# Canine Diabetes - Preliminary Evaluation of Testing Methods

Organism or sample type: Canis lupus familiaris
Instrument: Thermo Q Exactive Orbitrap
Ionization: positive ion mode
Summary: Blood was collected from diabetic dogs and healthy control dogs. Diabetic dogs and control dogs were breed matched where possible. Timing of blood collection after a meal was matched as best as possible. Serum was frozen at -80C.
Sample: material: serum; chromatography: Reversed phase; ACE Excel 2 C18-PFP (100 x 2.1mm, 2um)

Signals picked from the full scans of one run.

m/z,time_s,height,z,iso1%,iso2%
130.050,431,5.1e5,-,-,-
255.133,431,4.5e5,-,-,-
158.038,431,4.3e5,-,-,-
167.043,431,3.4e5,-,-,-
275.109,431,2.3e5,-,-,-
237.123,431,1.7e5,-,-,-
270.154,431,1.4e5,-,-,-
253.128,431,9.0e4,-,-,-
178.551,432,4.0e5,-,-,-
258.076,432,2.9e5,-,-,-
231.170,432,1.9e5,-,-,-
158.117,432,1.1e5,-,-,-
138.091,432,8.0e4,-,-,-
247.128,433,4.7e5,1,10,-
83.517,433,1.4e5,-,-,-
141.091,434,3.1e5,-,-,-
181.083,434,3.0e5,-,-,-
160.075,434,2.7e5,-,-,-
203.091,434,9.9e4,-,-,-
298.005,435,2.8e5,-,-,-
177.113,435,8.0e4,-,-,-
82.022,436,4.1e5,-,-,-
102.006,436,1.7e5,-,-,-
144.080,436,8.3e4,-,-,-
192.068,436,1.9e5,-,-,-
77.999,436,1.6e5,-,-,-
141.102,436,1.2e5,-,-,-
159.065,436,9.7e4,-,-,-
144.065,436,9.2e4,-,-,-
158.117,437,3.0e5,-,-,-
90.507,437,1.2e5,-,-,-
144.982,438,5.8e5,1,4,49
244.154,438,2.4e5,-,-,-
83.517,438,1.5e5,-,-,-
82.022,439,3.9e5,-,-,-
255.943,439,9.6e4,-,-,-
328.232,440,4.8e5,-,-,-
161.064,440,4.4e5,-,-,-
235.107,440,9.2e4,-,-,-
192.138,440,5.9e5,1,14,-
223.093,440,2.2e5,-,-,-
139.123,440,9.0e4,-,-,-
121.068,440,7.9e4,-,-,-
232.154,441,4.3e5,-,-,-
175.047,441,1.8e5,-,-,-
225.109,442,1.9e5,1,10,-
83.517,442,1.5e5,-,-,-
236.127,443,2.0e5,-,-,-
90.548,443,1.2e5,-,-,-
255.133,443,1.0e5,-,-,-
222.148,443,1.0e5,-,-,-
195.065,444,4.4e5,-,-,-
258.169,444,2.6e5,-,-,-
295.005,444,2.5e5,1,12,-
336.032,444,7.8e4,-,-,-
100.029,445,3.4e5,-,-,-
367.149,445,2.3e5,-,-,-
188.128,445,2.1e5,-,-,-
210.110,445,7.7e4,-,-,-
143.073,446,4.5e5,-,-,-
144.081,446,4.1e5,1,11,-
197.128,446,1.5e5,-,-,-
189.525,446,1.5e5,-,-,-
160.075,446,1.5e5,-,-,-
262.014,446,1.3e5,-,-,-
232.154,447,8.7e5,1,12,-
113.096,447,8.1e5,-,-,-
79.018,447,6.3e5,-,-,-
314.180,447,2.5e5,-,-,-
184.075,447,2.3e5,1,17,-
90.507,447,1.6e5,-,-,-
319.135,447,1.5e5,-,-,-
307.977,447,3.7e5,-,-,-
223.107,447,2.3e5,-,-,-
231.170,447,1.7e5,-,-,-
152.036,448,6.0e5,-,-,-
136.112,448,2.6e5,-,-,-
172.133,448,7.9e4,-,-,-
132.081,449,4.1e5,1,10,-
102.061,449,1.8e5,-,-,-
232.117,449,1.1e5,-,-,-
197.078,449,7.7e4,-,-,-
77.999,450,1.6e5,-,-,-
179.068,450,1.4e5,-,-,-
193.973,451,1.3e5,-,-,-
90.507,451,1.3e5,-,-,-
170.081,451,9.0e4,-,-,-
229.118,451,5.3e5,-,-,-
197.128,451,3.9e5,-,-,-
131.107,451,2.7e5,-,-,-
243.182,451,2.4e5,2,25,-
117.091,451,2.3e5,-,-,-
194.175,451,2.2e5,-,-,-
166.144,451,2.0e5,-,-,-
186.018,451,1.5e5,-,-,-
217.097,452,1.3e5,-,-,-
131.533,452,7.8e4,-,-,-
230.149,453,1.4e5,-,-,-
180.099,453,1.3e5,-,-,-
218.984,453,1.1e5,-,-,-
158.117,453,8.4e4,-,-,-
151.086,453,7.7e4,-,-,-
73.065,454,2.4e5,-,-,-
248.004,454,1.3e5,-,-,-
152.947,454,1.0e5,-,-,-
179.574,454,9.6e4,-,-,-
135.062,455,1.3e5,-,-,-
171.065,455,9.8e4,-,-,-
89.507,455,9.8e5,-,-,-
82.022,455,4.5e5,-,-,-
183.112,456,4.9e5,-,-,-
169.086,456,2.0e5,-,-,-
115.050,456,7.7e4,-,-,-
74.022,457,3.2e5,-,-,-
73.532,457,1.1e5,-,-,-
230.097,458,9.6e5,-,-,-
243.053,458,8.6e5,-,-,-
111.541,458,7.7e5,-,-,-
115.053,458,7.2e5,-,-,-
170.060,458,6.9e5,-,-,-
162.110,458,4.3e5,-,-,-
224.070,458,3.9e5,-,-,-
142.539,458,3.7e5,-,-,-
142.065,458,3.5e5,-,-,-
151.035,458,3.2e5,-,-,-
305.020,458,2.0e5,-,-,-
143.072,458,1.0e6,-,-,-
221.092,458,8.3e5,-,-,-
447.133,458,4.4e5,-,-,-
151.544,458,4.3e5,-,-,-
249.060,458,4.0e5,-,-,-
203.083,458,3.2e5,-,-,-
205.403,458,2.7e5,-,-,-
158.060,458,2.5e5,-,-,-
157.076,458,2.3e5,-,-,-
158.084,458,1.2e5,-,-,-
89.038,458,9.6e4,-,-,-
79.018,459,7.0e5,-,-,-
120.044,459,6.8e5,-,-,-
88.076,459,2.3e5,-,-,-
113.035,459,2.2e5,-,-,-
108.536,459,1.6e5,-,-,-
84.057,459,1.4e5,-,-,-
114.073,459,1.2e5,-,-,-
225.151,459,1.1e5,-,-,-
84.959,460,2.4e5,-,-,-
193.143,460,1.3e5,-,-,-
88.509,460,8.4e4,-,-,-
82.022,460,4.3e5,-,-,-
125.059,460,1.2e5,-,-,-
82.019,460,8.3e4,-,-,-
226.104,461,2.7e5,-,-,-
185.128,461,2.5e5,-,-,-
124.076,461,2.1e5,-,-,-
77.999,461,1.5e5,-,-,-
204.123,461,1.5e5,-,-,-
155.528,461,1.3e5,-,-,-
162.055,461,1.2e5,-,-,-
144.044,461,1.2e5,-,-,-
144.102,461,1.1e5,-,-,-
281.135,461,8.8e4,-,-,-
164.534,461,8.7e4,-,-,-
393.208,462,5.7e5,-,-,-
261.123,462,4.8e5,-,-,-
173.030,462,4.5e5,-,-,-
215.125,462,3.1e5,-,-,-
83.517,462,1.7e5,-,-,-
172.956,462,1.3e5,-,-,-
139.112,462,8.8e4,-,-,-
243.182,463,3.3e5,2,29,-
73.532,464,1.1e5,-,-,-
174.112,464,3.8e5,-,-,-
251.102,464,2.6e5,-,-,-
111.117,464,2.4e5,-,-,-
82.019,464,1.0e5,-,-,-
159.969,464,8.7e4,-,-,-
82.022,465,4.9e5,-,-,-
77.998,465,1.3e5,-,-,-
226.104,466,2.4e5,-,-,-
83.517,466,1.8e5,-,-,-
127.075,466,1.3e5,-,-,-
204.123,466,8.3e4,-,-,-
204.138,466,7.6e4,-,-,-
97.991,467,5.4e5,1,2,-
253.140,467,1.0e5,-,-,-
90.009,467,9.7e4,-,-,-
115.075,468,5.3e5,1,7,-
158.096,468,6.4e5,1,11,-
79.018,468,4.8e5,-,-,-
99.014,468,2.7e5,-,-,-
90.549,468,1.0e5,-,-,-
279.685,468,1.0e5,-,-,-
218.984,468,9.4e4,-,-,-
199.987,469,6.5e5,-,-,-
171.993,469,5.8e5,1,5,-
132.102,469,2.1e5,-,-,-
175.107,469,2.1e5,-,-,-
226.546,469,2.1e5,-,-,-
250.053,469,1.7e5,-,-,-
123.040,469,1.0e5,-,-,-
